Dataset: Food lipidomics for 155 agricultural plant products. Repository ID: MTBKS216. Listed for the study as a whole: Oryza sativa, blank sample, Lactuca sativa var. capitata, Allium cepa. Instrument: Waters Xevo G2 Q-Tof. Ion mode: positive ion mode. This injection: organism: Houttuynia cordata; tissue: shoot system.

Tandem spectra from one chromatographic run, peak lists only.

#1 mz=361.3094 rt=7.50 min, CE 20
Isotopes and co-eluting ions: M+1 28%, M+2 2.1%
{"mass_to_charge": [361.308, 207.174, 249.188, 123.043, 184.122, 217.159, 109.027, 120.084, 235.183, 227.176, 282.205, 151.074, 193.196, 157.093, 103.052, 107.084, 235.172, 263.206], "i": [100, 7, 7, 5, 4, 3, 3, 2, 2, 2, 2, 2, 1, 1, 1, 1, 1, 1]}

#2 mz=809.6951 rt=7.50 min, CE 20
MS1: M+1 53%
{"mass_to_charge": [389.341, 403.365, 375.325, 417.371, 415.362, 623.502, 428.345, 416.346, 429.367, 403.348, 610.514, 609.519, 404.362, 431.387, 375.311, 443.386, 637.551, 213.183], "i": [100, 94, 76, 76, 69, 65, 59, 46, 44, 40, 40, 33, 33, 27, 25, 25, 25, 22]}

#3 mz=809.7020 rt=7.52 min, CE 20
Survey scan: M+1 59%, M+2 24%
{"mass_to_charge": [403.341, 417.374, 809.708, 389.332, 403.355, 389.350, 401.348, 429.373, 361.315, 415.365, 404.350, 623.535, 642.542, 390.337, 637.572, 610.533, 637.541, 227.197], "i": [100, 57, 47, 46, 45, 44, 43, 43, 37, 35, 29, 28, 27, 27, 26, 25, 25, 25]}

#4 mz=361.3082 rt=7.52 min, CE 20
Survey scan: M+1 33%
{"mass_to_charge": [361.311, 163.067, 249.186, 119.085, 123.045, 169.104, 121.064, 235.168, 108.065, 193.085, 133.110, 129.022, 105.075, 123.122, 136.048, 109.069, 185.092, 173.064], "i": [100, 20, 12, 11, 9, 8, 6, 6, 6, 6, 5, 5, 3, 3, 3, 3, 3, 3]}

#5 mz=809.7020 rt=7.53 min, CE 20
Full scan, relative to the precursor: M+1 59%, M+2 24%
{"mass_to_charge": [441.358, 155.139, 403.360, 389.333, 390.345, 415.351, 401.341, 431.399, 429.378, 417.372, 375.342, 375.323, 809.699, 637.575, 402.342, 609.508, 610.521, 404.358], "i": [100, 95, 84, 70, 69, 68, 57, 56, 54, 51, 46, 43, 40, 35, 34, 34, 29, 26]}

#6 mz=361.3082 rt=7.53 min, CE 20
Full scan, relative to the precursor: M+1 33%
{"mass_to_charge": [361.313, 215.118, 149.057, 249.194, 135.082, 137.096, 126.067, 109.022, 123.045, 136.051, 149.121, 231.184, 109.067, 207.178, 109.033, 121.106], "i": [100, 11, 4, 3, 3, 2, 2, 2, 2, 2, 2, 2, 2, 2, 1, 1]}

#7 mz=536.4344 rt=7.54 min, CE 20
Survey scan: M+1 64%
{"mass_to_charge": [119.086, 161.135, 159.118, 197.128, 133.104, 121.100, 105.071, 444.375, 177.162, 145.103, 171.117, 123.113, 105.063, 209.133, 156.095, 185.138, 145.094, 185.126], "i": [100, 88, 73, 69, 69, 63, 62, 59, 52, 50, 49, 48, 46, 42, 39, 39, 38, 35]}

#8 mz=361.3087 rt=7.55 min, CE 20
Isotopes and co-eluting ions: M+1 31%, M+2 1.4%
{"mass_to_charge": [361.307, 106.080, 109.027, 249.177, 108.063, 108.087, 108.055, 235.168, 201.113, 109.101, 151.086, 215.124, 119.082, 125.052, 261.192, 164.085, 189.132, 207.171], "i": [100, 10, 8, 5, 4, 3, 3, 2, 2, 2, 2, 2, 2, 2, 2, 2, 2, 2]}

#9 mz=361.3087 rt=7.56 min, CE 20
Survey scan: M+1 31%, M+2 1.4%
{"mass_to_charge": [361.310, 123.049, 207.171, 236.170, 121.070, 191.175, 235.174, 250.188, 153.961, 129.078, 133.099, 149.086, 135.088, 221.206, 109.029, 123.076, 125.060, 209.001], "i": [100, 5, 4, 4, 4, 3, 3, 3, 2, 2, 2, 2, 2, 2, 2, 2, 2, 2]}

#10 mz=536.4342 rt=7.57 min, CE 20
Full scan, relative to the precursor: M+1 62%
{"mass_to_charge": [444.367, 145.103, 159.122, 119.085, 171.117, 105.072, 157.104, 121.101, 213.161, 133.101, 195.116, 197.131, 123.117, 119.092, 183.117, 277.195, 185.129, 184.123], "i": [100, 75, 69, 68, 67, 59, 58, 48, 47, 45, 40, 40, 38, 36, 36, 35, 34, 33]}

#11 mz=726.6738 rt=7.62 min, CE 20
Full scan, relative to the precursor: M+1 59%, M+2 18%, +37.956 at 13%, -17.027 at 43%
{"mass_to_charge": [709.641, 710.646, 369.335, 691.659, 571.517, 397.356, 711.657, 711.619, 397.377], "i": [100, 53, 25, 11, 10, 7, 7, 6, 4]}

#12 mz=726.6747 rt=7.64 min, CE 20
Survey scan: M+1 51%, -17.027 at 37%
{"mass_to_charge": [709.641, 369.338, 691.653, 710.639, 397.368, 711.665, 692.664, 595.509, 398.374], "i": [100, 40, 39, 30, 21, 11, 9, 5, 4]}

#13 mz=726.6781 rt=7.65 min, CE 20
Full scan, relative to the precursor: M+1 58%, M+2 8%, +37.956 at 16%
{"mass_to_charge": [709.635, 369.337, 710.651, 397.376, 691.657, 369.302, 692.663, 557.503, 457.373, 163.156, 261.166, 711.660, 370.352, 693.639, 555.482, 711.625, 693.677], "i": [100, 39, 39, 34, 26, 26, 14, 12, 10, 9, 9, 7, 6, 5, 5, 5, 4]}

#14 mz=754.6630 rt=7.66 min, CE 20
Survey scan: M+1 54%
{"mass_to_charge": [302.214, 303.217, 330.245, 148.079, 284.202, 146.059, 303.182], "i": [100, 23, 22, 8, 5, 4, 4]}

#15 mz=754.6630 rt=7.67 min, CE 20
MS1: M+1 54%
{"mass_to_charge": [302.212, 330.245, 303.212, 284.204], "i": [100, 11, 9, 5]}

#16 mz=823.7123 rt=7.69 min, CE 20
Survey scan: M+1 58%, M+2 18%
{"mass_to_charge": [417.374, 389.334, 415.354, 389.350, 418.371, 443.405, 623.546, 444.385, 624.530, 443.381, 390.336, 389.285, 445.419, 490.426, 652.571, 416.357, 625.532, 654.566], "i": [100, 91, 68, 63, 37, 36, 34, 30, 29, 27, 24, 22, 20, 18, 18, 16, 16, 14]}

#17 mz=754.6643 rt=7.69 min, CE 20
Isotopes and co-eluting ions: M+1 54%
{"mass_to_charge": [302.210, 303.211, 303.220, 330.250, 184.083, 148.076, 304.217], "i": [100, 15, 7, 5, 4, 4, 4]}

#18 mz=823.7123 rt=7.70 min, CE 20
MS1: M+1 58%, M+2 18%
{"mass_to_charge": [417.365, 389.343, 415.354, 623.536, 102.094, 823.708, 418.374, 417.454, 444.390, 417.383, 443.386, 227.197, 183.176, 137.128, 390.354, 624.557, 624.643, 119.086], "i": [100, 73, 72, 63, 31, 29, 29, 27, 25, 24, 24, 21, 18, 18, 15, 15, 14, 13]}

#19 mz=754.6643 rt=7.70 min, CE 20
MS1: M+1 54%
{"mass_to_charge": [302.214, 303.217, 148.082, 375.317, 148.070, 284.207, 184.079], "i": [100, 14, 6, 6, 5, 5, 5]}

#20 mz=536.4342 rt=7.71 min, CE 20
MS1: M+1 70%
{"mass_to_charge": [157.091, 147.120, 157.102, 145.102, 133.105, 197.136, 444.367, 119.087, 445.380, 121.105, 213.167, 171.118, 159.115, 175.149, 161.135, 209.138, 149.134, 211.143], "i": [100, 95, 94, 93, 74, 72, 72, 72, 66, 66, 65, 60, 57, 56, 54, 52, 51, 51]}

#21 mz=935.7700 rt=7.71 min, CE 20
{"mass_to_charge": [599.540, 309.788, 570.530, 568.493, 512.387, 881.553, 902.801, 245.139, 527.435, 933.857, 376.317, 737.485, 111.093, 383.336, 541.460, 360.257, 361.324, 606.240], "i": [100, 73, 42, 26, 21, 21, 20, 18, 18, 18, 16, 16, 15, 15, 15, 14, 14, 14]}

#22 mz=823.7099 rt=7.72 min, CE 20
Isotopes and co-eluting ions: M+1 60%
{"mass_to_charge": [389.346, 417.369, 443.387, 415.348, 623.497, 362.320, 417.389, 624.526, 416.350, 418.356, 641.527, 415.374, 651.552, 469.404, 389.327, 445.392, 623.553, 390.344], "i": [100, 93, 75, 59, 39, 38, 36, 35, 33, 31, 30, 29, 27, 27, 26, 25, 25, 22]}

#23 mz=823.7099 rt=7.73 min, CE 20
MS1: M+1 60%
{"mass_to_charge": [417.368, 389.345, 415.358, 416.361, 623.521, 652.582, 623.549, 418.380, 390.350, 227.190, 651.558, 443.381, 361.298, 389.319, 446.387, 551.501, 443.352, 653.547], "i": [100, 73, 69, 34, 30, 28, 27, 26, 25, 22, 22, 21, 20, 20, 19, 18, 18, 18]}

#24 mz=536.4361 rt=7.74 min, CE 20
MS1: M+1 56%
{"mass_to_charge": [121.103, 197.132, 444.372, 159.120, 323.769, 133.106, 157.104, 105.072, 119.092, 201.169, 183.121, 119.086, 147.120, 107.096, 145.104, 209.125, 171.125, 107.088], "i": [100, 65, 64, 60, 57, 55, 53, 49, 47, 43, 41, 40, 40, 36, 36, 35, 35, 34]}

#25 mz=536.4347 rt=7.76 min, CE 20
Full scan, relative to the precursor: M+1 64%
{"mass_to_charge": [121.105, 444.372, 119.088, 171.120, 133.107, 147.118, 161.134, 239.176, 183.123, 221.136, 197.136, 143.088, 109.103, 199.140, 133.100, 209.137, 196.121, 105.073], "i": [100, 56, 45, 45, 40, 38, 32, 27, 26, 25, 24, 23, 22, 22, 22, 21, 20, 19]}

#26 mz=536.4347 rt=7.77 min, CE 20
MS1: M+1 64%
{"mass_to_charge": [444.374, 183.126, 121.107, 197.133, 171.120, 198.140, 133.102, 157.101, 143.088, 119.091, 173.137, 131.091, 145.104, 185.134, 107.091, 159.119, 239.189, 157.112], "i": [100, 89, 67, 63, 60, 57, 56, 54, 53, 51, 50, 49, 49, 45, 42, 40, 38, 38]}

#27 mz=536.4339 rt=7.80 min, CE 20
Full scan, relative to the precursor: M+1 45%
{"mass_to_charge": [119.089, 444.374, 107.091, 133.106, 171.121, 177.169, 105.073, 131.090, 109.104, 157.104, 173.134, 121.101, 158.108, 183.121, 239.176, 143.087, 145.106, 145.100], "i": [100, 89, 68, 62, 61, 55, 53, 53, 51, 51, 41, 36, 34, 31, 31, 30, 30, 29]}

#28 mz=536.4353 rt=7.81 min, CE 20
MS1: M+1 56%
{"mass_to_charge": [183.119, 145.107, 265.180, 177.167, 121.098, 107.089, 119.092, 171.130, 147.119, 175.149, 185.133, 119.084, 255.215, 157.106, 143.086, 213.163, 183.111, 253.184], "i": [100, 76, 74, 70, 69, 50, 50, 48, 47, 42, 42, 42, 42, 41, 40, 39, 37, 33]}

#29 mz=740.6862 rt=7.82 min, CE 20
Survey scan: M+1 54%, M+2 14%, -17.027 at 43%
{"mass_to_charge": [723.662, 724.667, 725.670, 387.309, 725.598, 541.491], "i": [100, 52, 17, 5, 4, 4]}

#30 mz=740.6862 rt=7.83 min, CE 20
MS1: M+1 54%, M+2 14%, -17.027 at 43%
{"mass_to_charge": [723.666, 724.665, 725.639, 724.565, 705.671, 155.142, 313.234, 542.500, 426.368], "i": [100, 59, 9, 8, 7, 7, 6, 5, 5]}

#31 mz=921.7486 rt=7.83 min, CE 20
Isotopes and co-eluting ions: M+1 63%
{"mass_to_charge": [625.502, 362.314, 597.486, 905.757, 623.486, 624.507, 921.748, 623.517, 347.285, 624.537, 122.111, 598.483, 315.229, 625.891, 361.305, 361.333, 595.479, 903.744], "i": [100, 83, 83, 50, 44, 40, 38, 29, 28, 25, 25, 24, 23, 21, 21, 19, 19, 19]}

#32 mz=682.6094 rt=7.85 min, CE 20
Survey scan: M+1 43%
{"mass_to_charge": [286.218, 287.221, 132.084, 682.604, 130.065], "i": [100, 17, 5, 5, 4]}

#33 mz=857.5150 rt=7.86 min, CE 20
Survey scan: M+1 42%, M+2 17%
{"mass_to_charge": [857.517, 855.485, 855.517, 246.031, 855.558, 569.177, 314.106, 247.038, 312.020, 391.222, 244.036, 380.082, 312.101, 177.976, 450.135, 656.603, 772.595, 731.339], "i": [100, 8, 8, 5, 3, 2, 2, 1, 1, 1, 1, 1, 1, 1, 1, 1, 1, 1]}

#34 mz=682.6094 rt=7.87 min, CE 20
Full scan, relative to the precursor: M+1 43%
{"mass_to_charge": [286.218, 287.224, 132.084], "i": [100, 16, 5]}

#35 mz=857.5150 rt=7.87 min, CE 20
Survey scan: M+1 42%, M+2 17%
{"mass_to_charge": [857.513, 855.502, 855.553, 312.016, 855.316, 244.038, 246.028, 766.592, 312.104, 427.000, 844.562, 246.041, 517.282, 312.086, 381.166, 380.165, 653.422, 450.213], "i": [100, 7, 3, 3, 2, 2, 1, 1, 1, 1, 1, 1, 1, 1, 1, 1, 1, 1]}

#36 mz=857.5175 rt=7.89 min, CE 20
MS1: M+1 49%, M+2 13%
{"mass_to_charge": [857.516, 855.513, 244.035, 312.090, 246.039, 314.106, 518.290, 245.033, 839.496, 641.498, 225.182, 496.772, 246.020, 585.217, 673.601, 247.028], "i": [100, 14, 4, 3, 2, 2, 2, 1, 1, 1, 1, 1, 1, 1, 1, 1]}

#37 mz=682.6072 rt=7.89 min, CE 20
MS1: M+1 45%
{"mass_to_charge": [286.217, 287.222, 132.083], "i": [100, 19, 4]}

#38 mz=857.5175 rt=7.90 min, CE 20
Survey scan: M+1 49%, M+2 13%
{"mass_to_charge": [857.516, 855.518, 311.998, 839.859, 246.031, 312.014, 204.119, 380.094, 312.110, 314.107, 244.044, 246.052, 404.355, 245.052, 380.162, 204.221, 434.404, 312.033], "i": [100, 14, 4, 3, 3, 2, 2, 1, 1, 1, 1, 1, 1, 1, 1, 1, 1, 1]}

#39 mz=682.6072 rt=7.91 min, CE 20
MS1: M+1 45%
{"mass_to_charge": [286.219, 287.227, 287.211, 132.087], "i": [100, 13, 11, 7]}

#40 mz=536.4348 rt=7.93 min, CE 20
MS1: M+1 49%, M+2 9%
{"mass_to_charge": [119.085, 144.090, 197.134, 305.212, 147.117, 121.105, 135.130, 209.142, 161.131, 187.150, 293.219, 201.151, 179.087, 430.348, 444.367, 158.111, 175.144, 267.019], "i": [100, 98, 44, 29, 27, 20, 20, 20, 18, 18, 17, 16, 15, 14, 14, 13, 13, 13]}

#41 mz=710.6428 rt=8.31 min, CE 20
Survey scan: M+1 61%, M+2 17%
{"mass_to_charge": [286.220, 286.207, 314.244, 287.230, 287.215, 314.257, 315.249, 132.082, 130.069, 288.221, 287.853, 315.264], "i": [100, 64, 23, 22, 18, 18, 12, 10, 8, 6, 5, 4]}

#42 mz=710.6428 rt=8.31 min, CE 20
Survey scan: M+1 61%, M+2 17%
{"mass_to_charge": [286.217, 287.224, 314.249], "i": [100, 22, 15]}

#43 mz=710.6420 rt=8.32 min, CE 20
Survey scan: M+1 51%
{"mass_to_charge": [286.216, 287.221, 314.249, 132.080], "i": [100, 26, 14, 9]}

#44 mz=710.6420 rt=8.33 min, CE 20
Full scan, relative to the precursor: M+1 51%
{"mass_to_charge": [286.218, 287.216, 287.230, 314.249, 132.087], "i": [100, 10, 8, 7, 6]}

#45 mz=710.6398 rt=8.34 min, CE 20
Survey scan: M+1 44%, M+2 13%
{"mass_to_charge": [286.218, 287.228, 287.212, 130.065, 132.079], "i": [100, 9, 8, 5, 4]}

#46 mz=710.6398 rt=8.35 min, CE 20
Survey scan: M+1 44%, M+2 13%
{"mass_to_charge": [286.214, 287.222], "i": [100, 19]}

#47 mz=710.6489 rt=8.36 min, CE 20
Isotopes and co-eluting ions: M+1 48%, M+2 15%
{"mass_to_charge": [286.216, 287.218, 314.250, 286.193, 130.063, 219.198], "i": [100, 23, 10, 7, 6, 4]}

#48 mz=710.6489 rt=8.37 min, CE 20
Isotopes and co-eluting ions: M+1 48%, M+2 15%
{"mass_to_charge": [286.215, 287.216, 132.079], "i": [100, 20, 5]}

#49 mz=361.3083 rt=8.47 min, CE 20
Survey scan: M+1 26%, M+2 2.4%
{"mass_to_charge": [361.309, 207.171, 237.192, 207.178, 249.168, 346.723, 151.073, 108.081, 121.070, 250.165, 111.040, 129.075, 165.089, 109.026, 123.037, 275.702, 203.058], "i": [100, 7, 6, 5, 4, 4, 3, 3, 3, 3, 2, 2, 2, 2, 2, 2, 2]}

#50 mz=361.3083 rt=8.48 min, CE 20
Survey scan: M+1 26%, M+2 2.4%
{"mass_to_charge": [361.308, 236.163, 123.035, 207.168, 235.173, 288.228, 139.100, 113.006, 263.188, 109.059, 133.104, 223.174, 107.082, 125.058, 136.054, 121.062, 263.211, 124.044], "i": [100, 14, 14, 8, 8, 7, 2, 2, 2, 2, 2, 2, 2, 2, 2, 1, 1, 1]}

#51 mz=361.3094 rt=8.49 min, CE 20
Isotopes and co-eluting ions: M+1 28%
{"mass_to_charge": [361.308, 207.122, 249.193, 223.273, 207.177, 236.164, 112.930, 107.042, 123.048, 233.193, 235.164, 306.975, 125.059, 136.051, 147.076, 177.134, 207.163], "i": [100, 5, 4, 4, 3, 3, 3, 3, 2, 2, 2, 2, 2, 2, 2, 2, 2]}

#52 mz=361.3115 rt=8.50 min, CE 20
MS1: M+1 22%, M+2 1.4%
{"mass_to_charge": [361.311, 133.098, 249.188, 137.052, 160.012, 216.065, 205.158, 235.114, 235.176, 109.106, 276.113, 105.070, 109.026, 144.093, 207.174, 277.225], "i": [100, 12, 9, 6, 4, 3, 3, 3, 3, 3, 3, 3, 3, 3, 3, 3]}

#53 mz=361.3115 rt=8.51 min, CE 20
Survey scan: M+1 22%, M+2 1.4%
{"mass_to_charge": [233.178, 249.193, 235.161, 119.044, 286.223, 135.113, 123.038, 148.084, 123.046, 131.048, 207.165, 133.103, 165.085, 249.182, 262.202, 109.061], "i": [100, 92, 86, 71, 69, 67, 65, 52, 50, 47, 36, 33, 30, 30, 24, 23]}

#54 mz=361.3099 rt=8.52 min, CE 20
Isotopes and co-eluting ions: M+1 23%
{"mass_to_charge": [361.311, 235.173, 231.983, 148.074, 221.960, 317.179, 135.039, 249.196, 145.058, 249.171, 347.115], "i": [100, 9, 5, 4, 4, 4, 4, 4, 3, 3, 3]}

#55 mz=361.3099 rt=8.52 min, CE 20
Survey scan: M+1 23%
{"mass_to_charge": [361.306, 235.171, 207.171, 121.067, 123.050, 234.113, 111.043, 207.182, 247.193, 233.200], "i": [100, 9, 6, 5, 4, 2, 2, 2, 2, 2]}

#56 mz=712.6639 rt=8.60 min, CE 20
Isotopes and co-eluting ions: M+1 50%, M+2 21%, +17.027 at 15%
{"mass_to_charge": [165.086, 149.094, 696.634, 695.615, 429.336, 167.102, 279.232, 431.393, 431.366, 263.240, 263.230, 430.335, 418.353, 247.231, 417.339, 245.226, 246.219, 155.139], "i": [100, 96, 46, 46, 31, 18, 11, 10, 9, 9, 9, 9, 8, 8, 7, 7, 6, 6]}

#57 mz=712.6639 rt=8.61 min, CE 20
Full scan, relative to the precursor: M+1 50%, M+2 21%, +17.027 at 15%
{"mass_to_charge": [695.633, 149.096, 165.089, 111.109, 429.330, 167.098, 696.624, 149.102, 431.398, 432.397, 149.086, 263.231, 245.221, 111.119, 126.137, 135.078, 417.339, 150.094], "i": [100, 57, 40, 39, 36, 31, 30, 23, 21, 14, 13, 12, 12, 12, 11, 10, 10, 10]}

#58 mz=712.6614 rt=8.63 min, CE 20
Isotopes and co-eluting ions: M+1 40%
{"mass_to_charge": [149.096, 429.321, 165.084, 695.640, 431.389, 165.098, 263.236, 695.614, 153.095, 696.613, 429.346, 149.082, 167.105, 112.122, 150.101, 413.372, 151.150, 245.232], "i": [100, 99, 90, 62, 60, 49, 43, 33, 31, 27, 25, 23, 22, 21, 17, 16, 15, 14]}

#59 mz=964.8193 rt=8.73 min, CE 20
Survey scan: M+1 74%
{"mass_to_charge": [151.075, 109.101, 149.130, 205.124, 747.582, 203.180, 135.115, 163.146, 748.626, 747.624, 748.599, 215.177, 133.098, 123.117, 177.162, 121.100, 680.575, 229.116], "i": [100, 34, 29, 28, 24, 23, 23, 20, 19, 18, 15, 15, 14, 12, 12, 11, 11, 10]}

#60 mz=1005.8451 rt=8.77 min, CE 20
{"mass_to_charge": [109.097, 243.201, 957.187, 417.357, 571.508, 257.222, 833.795, 176.827, 748.613, 1004.288, 131.091, 543.435, 298.673, 954.618, 217.107, 217.197, 339.283, 541.485], "i": [100, 91, 88, 70, 56, 55, 55, 48, 47, 41, 36, 36, 35, 35, 33, 32, 32, 32]}
